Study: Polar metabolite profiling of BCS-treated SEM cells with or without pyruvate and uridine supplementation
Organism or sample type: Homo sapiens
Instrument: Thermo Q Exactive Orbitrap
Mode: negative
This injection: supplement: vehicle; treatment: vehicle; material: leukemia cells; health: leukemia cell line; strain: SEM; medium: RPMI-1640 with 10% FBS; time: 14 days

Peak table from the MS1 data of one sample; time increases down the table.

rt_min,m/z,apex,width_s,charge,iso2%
12.02,103.004,6.0e4,14,-,-
12.04,121.029,7.2e5,23,1,-
12.04,602.907,1.4e5,11,-,-
12.04,602.897,8.7e4,6,-,-
12.04,137.036,8.6e4,41,-,-
12.06,392.903,6.0e4,14,-,-
12.07,504.929,1.0e6,14,1,-
12.07,89.024,7.2e5,54,-,-
12.07,365.036,5.1e5,12,1,-
12.07,186.004,3.4e5,15,-,-
12.07,463.003,2.4e5,7,-,-
12.07,402.995,2.3e5,18,-,-
12.07,142.014,1.6e5,17,-,-
12.07,111.020,9.9e4,32,-,-
12.07,319.989,7.1e4,12,-,-
12.09,251.961,4.4e5,15,-,-
12.10,143.108,9.3e5,23,-,-
12.10,106.996,7.7e5,54,-,-
12.10,123.009,6.5e5,9,-,-
12.10,125.024,5.8e5,12,1,-
12.10,397.966,1.3e5,11,-,-
12.10,199.007,9.6e4,18,-,-
12.10,493.945,8.9e4,8,2,-
12.10,293.051,8.6e4,12,-,-
12.10,252.960,8.3e4,11,-,-
12.10,93.001,7.7e4,18,-,-
12.10,135.045,6.3e4,41,-,-
12.10,187.061,6.0e4,87,-,-
12.10,155.108,6.0e4,51,-,-
12.10,74.025,5.8e4,23,-,-
12.12,87.009,3.6e5,6,-,-
12.12,442.017,3.2e5,14,1,7
12.12,363.037,2.6e5,12,1,-
12.12,143.071,2.2e5,181,-,-
12.12,506.928,1.5e5,15,-,-
12.12,249.170,7.9e4,20,-,-
12.12,163.061,7.6e4,21,-,-
12.12,564.953,6.9e4,12,1,-
12.15,372.971,3.3e5,18,-,-
12.15,415.955,2.2e5,13,1,-
12.15,371.974,9.3e4,13,-,-
12.15,526.911,7.5e4,14,1,-
12.15,450.948,6.7e4,11,-,-
12.15,696.961,5.6e4,5,-,-
12.15,362.041,5.4e4,11,-,-
12.17,375.038,6.4e4,12,-,-
12.17,351.057,1.9e5,10,1,-
12.17,290.967,1.6e5,9,-,-
12.17,252.462,1.2e5,15,-,-
12.17,437.924,8.1e4,15,-,-
12.17,293.997,8.0e4,12,-,-
12.20,207.015,2.0e5,17,-,-
12.20,371.066,8.4e4,29,-,-
12.20,117.056,7.5e4,20,-,-
12.20,138.015,5.6e4,14,-,-
12.22,147.030,6.0e5,316,-,-
12.22,294.993,3.3e5,12,-,-
12.22,153.989,2.3e5,6,-,-
12.22,212.989,1.9e5,11,-,-
12.22,116.035,9.8e4,83,-,-
12.22,97.029,6.3e4,6,-,-
12.22,310.988,6.2e4,7,-,-
12.22,81.046,5.9e4,6,-,-
12.22,373.972,5.5e4,12,-,-
12.25,396.961,2.3e5,3,-,-
12.25,257.981,2.0e5,4,-,-
12.25,163.025,1.7e5,17,-,-
12.25,112.012,1.2e5,11,-,-
12.25,414.971,1.0e5,29,-,-
12.25,239.129,9.0e4,5,-,-
12.25,288.917,8.2e4,73,-,-
12.25,410.960,7.0e4,5,-,-
12.25,360.971,6.3e4,11,-,-
12.25,307.989,6.2e4,5,-,-
12.25,592.939,5.7e4,6,-,-
12.27,214.985,3.9e5,20,-,-
12.27,115.040,3.3e5,475,-,-
12.27,198.004,3.2e5,6,-,-
12.27,338.989,3.2e5,18,1,-
12.27,153.945,1.8e5,6,-,-
12.27,333.046,1.3e5,20,-,-
12.27,277.056,1.2e5,9,-,-
12.27,123.994,1.1e5,5,-,-
12.27,144.111,1.0e5,46,-,-
12.27,411.995,9.7e4,9,-,-
12.27,426.937,6.5e4,6,-,-
12.27,227.165,6.2e4,5,-,-
12.27,291.008,5.7e4,5,-,-
12.27,233.030,5.6e4,5,-,-
12.30,138.986,4.9e5,18,-,-
12.30,124.994,3.6e5,17,-,-
12.30,136.040,2.3e5,143,-,-
12.30,197.906,2.1e5,9,-,-
12.30,205.160,1.5e5,173,-,-
12.30,374.972,8.2e4,5,-,-
12.30,229.976,7.9e4,12,-,-
12.30,253.944,7.7e4,5,-,-
12.30,262.153,5.6e4,6,-,-
12.33,197.973,9.2e5,15,-,-
12.33,197.970,5.1e5,9,-,-
